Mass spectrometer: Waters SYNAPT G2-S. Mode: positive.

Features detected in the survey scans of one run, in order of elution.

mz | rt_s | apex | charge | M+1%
269.8754 | 227 | 1.7e2 | - | -
402.8058 | 227 | 1.4e2 | - | -
270.9082 | 230 | 8.3e2 | - | -
220.1126 | 230 | 5.3e2 | - | -
243.8835 | 230 | 3.7e2 | - | -
197.9200 | 230 | 3.4e2 | - | -
127.9787 | 230 | 3.0e2 | - | -
108.9621 | 230 | 2.5e2 | - | -
220.9262 | 230 | 2.5e2 | - | -
317.8554 | 230 | 2.2e2 | - | -
339.8321 | 230 | 2.0e2 | - | -
188.9394 | 234 | 4.7e2 | - | -
755.8733 | 234 | 3.9e2 | - | -
234.8626 | 234 | 2.7e2 | - | -
251.9095 | 234 | 2.6e2 | - | -
194.9466 | 234 | 2.3e2 | - | -
182.9335 | 234 | 2.2e2 | - | -
168.9268 | 234 | 2.0e2 | - | -
156.9628 | 234 | 1.9e2 | - | -
159.9648 | 234 | 1.1e2 | - | -
223.9075 | 238 | 9.4e2 | - | -
125.9867 | 238 | 7.8e2 | - | -
269.9163 | 238 | 6.3e2 | - | -
307.8616 | 238 | 6.0e2 | - | -
257.1355 | 238 | 5.7e2 | - | -
287.9252 | 238 | 2.2e2 | - | -
367.8233 | 238 | 2.0e2 | - | -
290.8583 | 242 | 1.5e3 | - | -
179.9178 | 242 | 9.0e2 | - | -
255.8794 | 242 | 4.5e2 | - | -
313.8809 | 242 | 3.9e2 | - | -
242.8867 | 242 | 3.2e2 | - | -
263.9028 | 242 | 2.7e2 | - | -
435.2555 | 242 | 2.6e2 | - | -
100.9327 | 242 | 2.5e2 | - | -
405.2458 | 242 | 2.4e2 | - | -
248.9062 | 242 | 2.2e2 | - | -
183.9320 | 242 | 2.0e2 | - | -
335.8635 | 242 | 1.8e2 | - | -
133.9740 | 242 | 1.4e2 | - | -
101.9582 | 242 | 1.4e2 | - | -
227.8840 | 247 | 7.9e2 | - | -
266.9154 | 247 | 6.8e2 | - | -
135.9930 | 247 | 6.1e2 | - | -
189.9373 | 247 | 2.6e2 | - | -
329.8457 | 247 | 2.2e2 | - | -
115.9796 | 247 | 2.0e2 | - | -
127.9711 | 247 | 1.8e2 | - | -
265.1415 | 250 | 3.7e2 | - | -
216.9333 | 250 | 3.4e2 | - | -
210.9292 | 250 | 2.9e2 | - | -
234.9411 | 250 | 2.7e2 | - | -
237.1105 | 250 | 2.4e2 | - | -
217.8575 | 250 | 2.2e2 | - | -
235.0939 | 250 | 2.1e2 | - | -
222.9625 | 255 | 5.7e2 | - | -
237.9377 | 255 | 5.0e2 | - | -
182.0587 | 255 | 4.0e2 | - | -
385.8405 | 255 | 3.9e2 | - | -
550.1837 | 255 | 3.9e2 | - | -
192.9384 | 255 | 1.6e2 | - | -
225.1096 | 258 | 2.4e2 | - | -
215.1280 | 262 | 1.6e3 | - | -
256.1245 | 262 | 1.3e3 | - | -
141.9719 | 262 | 8.4e2 | - | -
286.0516 | 262 | 6.8e2 | - | -
271.0859 | 262 | 5.4e2 | - | -
100.5107 | 262 | 3.4e2 | - | -
169.9351 | 262 | 2.5e2 | - | -
138.9727 | 262 | 1.9e2 | - | -
125.0969 | 266 | 1.4e3 | - | -
313.1628 | 266 | 1.4e3 | - | -
255.0583 | 266 | 1.3e3 | - | -
127.9926 | 266 | 7.9e2 | - | -
302.0573 | 266 | 7.6e2 | - | -
153.0237 | 266 | 5.7e2 | - | -
335.1821 | 266 | 4.6e2 | - | -
477.1456 | 266 | 3.8e2 | - | -
475.1449 | 266 | 3.5e2 | - | -
116.9725 | 266 | 3.5e2 | - | -
135.0808 | 266 | 3.1e2 | - | -
165.9921 | 266 | 2.3e2 | - | -
169.0865 | 266 | 1.7e2 | - | -
217.8599 | 270 | 3.6e2 | - | -
196.8860 | 270 | 3.5e2 | - | -
130.0085 | 270 | 3.2e2 | - | -
127.9795 | 270 | 2.6e2 | - | -
119.0869 | 270 | 1.4e2 | - | -
126.9721 | 275 | 1.9e3 | - | -
114.9719 | 275 | 1.4e3 | - | -
191.9341 | 275 | 1.1e3 | - | -
193.9171 | 275 | 7.6e2 | - | -
140.9957 | 275 | 3.4e2 | - | -
201.0734 | 275 | 3.0e2 | - | -
273.8891 | 275 | 2.8e2 | - | -
479.2852 | 275 | 1.9e2 | - | -
247.1444 | 278 | 2.0e3 | - | -
209.9405 | 278 | 7.0e2 | - | -
214.9180 | 278 | 5.9e2 | - | -
174.1280 | 278 | 4.9e2 | - | -
755.3717 | 278 | 4.6e2 | - | -
251.9045 | 278 | 4.4e2 | - | -
177.9017 | 278 | 4.2e2 | - | -
133.9123 | 278 | 3.8e2 | - | -
143.9820 | 278 | 3.4e2 | - | -
216.9408 | 278 | 2.2e2 | - | -
248.9033 | 278 | 2.2e2 | - | -
131.9694 | 278 | 1.9e2 | - | -
156.9655 | 278 | 1.8e2 | - | -
275.8897 | 283 | 4.0e2 | - | -
375.8495 | 283 | 4.0e2 | - | -
247.1316 | 283 | 3.8e2 | - | -
177.1277 | 283 | 3.3e2 | - | -
239.9576 | 283 | 3.1e2 | - | -
288.8626 | 283 | 2.5e2 | - | -
311.9351 | 283 | 1.7e2 | - | -
197.9140 | 286 | 6.9e2 | - | -
101.9403 | 286 | 6.1e2 | - | -
287.9192 | 286 | 4.8e2 | - | -
185.9283 | 286 | 3.7e2 | - | -
174.9381 | 286 | 3.3e2 | - | -
307.9450 | 286 | 1.5e2 | - | -
116.9514 | 286 | 1.1e2 | - | -
192.9294 | 290 | 6.3e2 | - | -
206.9484 | 290 | 3.6e2 | - | -
458.9012 | 290 | 3.2e2 | - | -
328.8773 | 290 | 3.0e2 | - | -
165.9222 | 290 | 2.8e2 | - | -
367.8268 | 290 | 2.6e2 | - | -
226.1579 | 290 | 2.2e2 | - | -
142.9882 | 290 | 2.1e2 | - | -
226.3931 | 290 | 1.7e2 | - | -
252.8959 | 290 | 1.7e2 | - | -
286.9212 | 294 | 1.3e3 | - | -
114.9615 | 294 | 3.4e2 | - | -
149.9270 | 294 | 2.3e2 | - | -
194.9288 | 294 | 2.2e2 | - | -
158.0036 | 294 | 1.9e2 | - | -
124.9779 | 294 | 1.6e2 | - | -
297.8758 | 294 | 1.5e2 | - | -
363.8666 | 294 | 1.5e2 | - | -
156.8906 | 298 | 8.7e2 | - | -
138.9895 | 298 | 7.4e2 | - | -
219.9293 | 298 | 4.4e2 | - | -
235.1317 | 298 | 4.3e2 | - | -
168.9170 | 298 | 3.2e2 | - | -
282.2195 | 298 | 2.9e2 | - | -
230.8907 | 298 | 2.8e2 | - | -
226.9532 | 298 | 2.7e2 | - | -
158.1181 | 298 | 2.6e2 | - | -
289.1413 | 298 | 2.4e2 | - | -
243.8870 | 298 | 2.2e2 | - | -
178.0382 | 298 | 1.6e2 | - | -
231.9581 | 298 | 1.5e2 | - | -
209.9453 | 302 | 3.7e2 | - | -
210.9379 | 302 | 2.2e2 | - | -
195.1216 | 302 | 2.2e2 | - | -
210.1117 | 302 | 2.2e2 | - | -
238.9387 | 302 | 2.0e2 | - | -
222.9597 | 306 | 6.7e2 | - | -
179.9916 | 306 | 5.8e2 | - | -
243.8986 | 306 | 4.2e2 | - | -
152.9219 | 306 | 3.4e2 | - | -
213.8894 | 306 | 3.3e2 | - | -
219.8974 | 306 | 3.0e2 | - | -
168.9246 | 306 | 2.8e2 | - | -
242.8949 | 306 | 2.2e2 | - | -
110.0097 | 306 | 2.0e2 | - | -
303.8826 | 306 | 2.0e2 | - | -
243.1193 | 306 | 1.3e2 | - | -
151.0089 | 311 | 1.3e3 | - | -
134.0101 | 311 | 1.3e3 | - | -
113.4968 | 311 | 9.1e2 | - | -
161.0962 | 311 | 6.5e2 | - | -
310.9397 | 311 | 3.8e2 | - | -
128.9717 | 311 | 3.2e2 | - | -
193.1307 | 311 | 3.0e2 | - | -
445.8004 | 311 | 2.3e2 | - | -
207.9848 | 311 | 2.3e2 | - | -
206.9449 | 314 | 5.5e2 | - | -
250.9549 | 314 | 4.2e2 | - | -
288.9217 | 314 | 3.6e2 | - | -
246.8992 | 314 | 3.3e2 | - | -
221.1613 | 314 | 3.3e2 | - | -
193.1324 | 314 | 3.1e2 | - | -
189.9468 | 314 | 2.9e2 | - | -
258.8886 | 314 | 2.7e2 | - | -
213.1081 | 314 | 2.4e2 | - | -
285.8783 | 314 | 1.9e2 | - | -
227.9404 | 314 | 1.5e2 | - | -
269.9109 | 318 | 1.5e3 | - | -
270.9088 | 318 | 8.0e2 | - | -
135.9931 | 318 | 6.1e2 | - | -
367.8305 | 318 | 3.8e2 | - | -
149.0244 | 318 | 2.5e2 | - | -
210.9435 | 318 | 2.2e2 | - | -
273.8568 | 318 | 2.2e2 | - | -
211.9332 | 318 | 1.9e2 | - | -
252.9001 | 318 | 1.9e2 | - | -
280.8684 | 318 | 1.8e2 | - | -
181.9867 | 318 | 1.5e2 | - | -
125.9871 | 322 | 7.8e2 | - | -
109.9695 | 322 | 3.2e2 | - | -
156.9652 | 322 | 2.7e2 | - | -
201.8647 | 322 | 2.6e2 | - | -
135.0435 | 322 | 2.0e2 | - | -
193.9351 | 322 | 1.5e2 | - | -
204.9486 | 322 | 1.2e2 | - | -
149.9071 | 326 | 8.7e2 | - | -
138.9910 | 326 | 7.5e2 | - | -
357.8411 | 326 | 5.0e2 | - | -
282.2215 | 326 | 3.7e2 | - | -
262.8573 | 326 | 3.4e2 | - | -
218.8683 | 326 | 1.8e2 | - | -
117.9354 | 330 | 1.8e3 | - | -
181.9332 | 330 | 1.6e3 | - | -
196.9124 | 330 | 8.6e2 | - | -
131.9512 | 330 | 6.9e2 | - | -
124.9568 | 330 | 5.6e2 | - | -
197.9095 | 330 | 4.4e2 | - | -
381.0807 | 330 | 4.3e2 | - | -
209.9281 | 334 | 1.5e3 | - | -
756.1200 | 334 | 1.3e3 | - | -
170.0970 | 334 | 9.7e2 | - | -
246.8939 | 334 | 7.3e2 | - | -
213.9226 | 334 | 6.9e2 | - | -
365.1056 | 334 | 5.6e2 | - | -
156.0429 | 334 | 5.6e2 | - | -
169.9326 | 334 | 5.1e2 | - | -
279.8661 | 334 | 4.5e2 | - | -
241.8839 | 334 | 3.2e2 | - | -
243.8840 | 334 | 2.9e2 | - | -
411.7565 | 334 | 2.7e2 | - | -
126.9605 | 334 | 2.6e2 | - | -
199.9438 | 334 | 2.6e2 | - | -
185.8848 | 334 | 2.5e2 | - | -
279.0929 | 339 | 7.9e2 | - | -
647.8348 | 339 | 6.6e2 | - | -
291.8599 | 339 | 5.3e2 | - | -
251.9015 | 339 | 4.6e2 | - | -
310.9357 | 339 | 4.1e2 | - | -
110.9614 | 339 | 3.2e2 | - | -
193.9496 | 339 | 2.7e2 | - | -
144.9928 | 339 | 2.6e2 | - | -
133.0647 | 339 | 2.6e2 | - | -
348.8878 | 339 | 1.6e2 | - | -
755.1148 | 342 | 1.3e3 | - | -
653.0010 | 342 | 6.9e2 | - | -
111.9688 | 342 | 6.1e2 | - | -
414.2669 | 342 | 5.7e2 | - | -
159.9572 | 342 | 3.4e2 | - | -
263.9031 | 342 | 3.0e2 | - | -
313.8795 | 342 | 2.6e2 | - | -
289.1418 | 346 | 1.2e3 | - | -
647.8434 | 346 | 6.0e2 | - | -
103.9563 | 346 | 5.9e2 | - | -
215.8893 | 346 | 3.1e2 | - | -
212.8814 | 346 | 2.2e2 | - | -
613.0356 | 350 | 1.1e3 | - | -
755.3707 | 350 | 1.0e3 | - | -
714.7019 | 350 | 9.9e2 | 3 | 203
331.2106 | 350 | 5.9e2 | - | -
449.2722 | 350 | 2.6e2 | - | -
715.0274 | 354 | 1.9e3 | 3 | 89
720.3617 | 354 | 1.0e3 | - | -
173.0794 | 354 | 8.9e2 | - | -
116.9754 | 354 | 4.6e2 | - | -
236.1665 | 354 | 4.2e2 | - | -
215.1254 | 358 | 7.5e2 | - | -
124.9648 | 358 | 4.2e2 | - | -
748.1234 | 367 | 1.9e3 | - | -
810.9494 | 374 | 2.0e3 | - | -
811.7551 | 374 | 1.7e3 | - | -
821.8503 | 374 | 1.7e3 | - | -
779.8798 | 374 | 1.6e3 | - | -
848.6801 | 379 | 1.1e3 | - | -
757.5571 | 391 | 1.4e3 | - | -
315.1782 | 391 | 1.2e3 | - | -
183.9892 | 396 | 1.9e3 | - | -
165.9786 | 396 | 1.3e3 | - | -
130.9670 | 396 | 1.1e3 | - | -
112.9563 | 396 | 1.0e3 | - | -
834.6005 | 396 | 9.7e2 | - | -
141.9591 | 396 | 9.6e2 | - | -
290.8582 | 396 | 7.5e2 | - | -
140.0687 | 399 | 1.7e3 | - | -
319.1932 | 399 | 1.1e3 | - | -
151.9230 | 399 | 1.1e3 | - | -
375.2156 | 399 | 1.1e3 | - | -
789.6091 | 399 | 1.0e3 | - | -
832.5800 | 403 | 1.9e3 | 1 | 50
828.5352 | 403 | 6.6e2 | - | -
848.0340 | 408 | 1.6e3 | - | -
849.0068 | 408 | 7.5e2 | - | -
185.1152 | 408 | 6.2e2 | - | -
250.8998 | 411 | 7.1e2 | - | -
759.5711 | 416 | 1.6e3 | - | -
785.4893 | 416 | 1.1e3 | - | -
458.9010 | 416 | 6.0e2 | - | -
236.9389 | 420 | 7.2e2 | - | -
192.9487 | 420 | 6.4e2 | - | -
217.1051 | 425 | 1.3e3 | - | -
140.9943 | 425 | 7.1e2 | - | -
809.5900 | 428 | 1.7e3 | - | -
463.2691 | 428 | 1.6e3 | - | -
321.2085 | 428 | 7.3e2 | - | -
480.2767 | 432 | 1.1e3 | - | -
103.9563 | 432 | 7.4e2 | - | -
464.2791 | 432 | 6.3e2 | - | -
748.5003 | 432 | 5.7e2 | - | -
239.0889 | 432 | 5.6e2 | - | -
117.9601 | 437 | 1.5e3 | - | -
715.2015 | 437 | 1.2e3 | - | -
426.3191 | 440 | 9.3e2 | - | -
184.8865 | 440 | 8.4e2 | - | -
814.6595 | 445 | 6.1e2 | - | -
143.9808 | 445 | 4.5e2 | - | -
786.6525 | 445 | 4.4e2 | - | -
735.5726 | 448 | 5.9e2 | - | -
498.2871 | 453 | 1.1e3 | - | -
399.1770 | 453 | 9.0e2 | - | -
560.2586 | 453 | 7.6e2 | - | -
506.3596 | 457 | 1.5e3 | - | -
716.5204 | 457 | 6.4e2 | - | -
814.5234 | 461 | 8.7e2 | - | -
231.1379 | 465 | 1.2e3 | - | -
173.0790 | 465 | 1.0e3 | - | -
124.0877 | 465 | 8.4e2 | - | -
277.1777 | 465 | 6.3e2 | - | -
333.2035 | 469 | 1.7e3 | - | -
361.2346 | 469 | 8.5e2 | - | -
375.2142 | 474 | 1.8e3 | - | -
609.3795 | 474 | 1.8e3 | - | -
335.2203 | 474 | 1.7e3 | - | -
477.2719 | 474 | 8.9e2 | - | -
643.2838 | 474 | 5.4e2 | - | -
594.3487 | 477 | 1.8e3 | - | -
575.3699 | 477 | 1.1e3 | - | -
171.1499 | 477 | 9.1e2 | - | -
830.5629 | 486 | 1.3e3 | - | -
768.5520 | 490 | 1.4e3 | - | -
245.1541 | 495 | 1.9e3 | - | -
339.1579 | 495 | 1.9e3 | - | -
170.0968 | 495 | 1.7e3 | - | -
816.7000 | 498 | 1.8e3 | - | -
625.3776 | 498 | 1.7e3 | - | -
756.2662 | 597 | 1.7e3 | - | -
769.5583 | 602 | 1.8e3 | - | -
846.0498 | 623 | 1.8e3 | - | -
825.3259 | 631 | 1.9e3 | - | -
763.6896 | 635 | 2.0e3 | - | -
768.5083 | 635 | 2.0e3 | - | -
816.3207 | 635 | 1.9e3 | - | -
684.4416 | 639 | 2.0e3 | - | -
807.7100 | 644 | 2.0e3 | - | -
749.2783 | 644 | 1.9e3 | - | -
826.5549 | 647 | 2.0e3 | - | -
798.7097 | 661 | 2.0e3 | - | -
723.1258 | 661 | 1.8e3 | 3 | 169
744.6569 | 661 | 1.8e3 | - | -
793.1061 | 661 | 1.8e3 | - | -
762.9850 | 661 | 1.7e3 | - | -
718.2923 | 664 | 1.9e3 | - | -
701.2741 | 664 | 1.5e3 | - | -
743.2788 | 668 | 1.7e3 | - | -
815.5288 | 668 | 1.6e3 | - | -
768.3015 | 668 | 1.6e3 | - | -
733.9658 | 668 | 1.6e3 | - | -
726.4766 | 673 | 1.5e3 | - | -
755.6787 | 676 | 1.9e3 | - | -
740.6599 | 676 | 1.5e3 | - | -
764.2860 | 676 | 1.5e3 | - | -
782.5153 | 676 | 1.4e3 | - | -
826.5144 | 681 | 2.0e3 | - | -
773.2896 | 681 | 1.9e3 | - | -
716.4486 | 681 | 1.9e3 | - | -
746.0795 | 681 | 1.8e3 | - | -
805.5318 | 681 | 1.6e3 | - | -
779.5011 | 681 | 1.5e3 | - | -
792.7055 | 681 | 1.2e3 | - | -
737.4833 | 685 | 2.0e3 | - | -
755.4725 | 685 | 1.9e3 | - | -
748.2962 | 685 | 1.8e3 | - | -
779.9157 | 685 | 1.8e3 | - | -
695.4557 | 685 | 1.8e3 | - | -
784.8950 | 685 | 1.8e3 | - | -
780.5157 | 685 | 1.7e3 | - | -
820.5168 | 685 | 1.7e3 | - | -
716.6579 | 685 | 1.5e3 | - | -
719.4791 | 685 | 1.1e3 | - | -
832.5318 | 689 | 1.7e3 | - | -
279.0933 | 689 | 1.6e3 | - | -
783.5136 | 689 | 1.5e3 | - | -
710.4596 | 689 | 1.5e3 | - | -
741.8908 | 689 | 1.5e3 | - | -
814.5104 | 693 | 1.3e3 | - | -
817.5134 | 697 | 1.2e3 | - | -
813.5228 | 710 | 2.0e3 | - | -
774.4982 | 713 | 1.7e3 | - | -
722.4658 | 713 | 1.6e3 | - | -
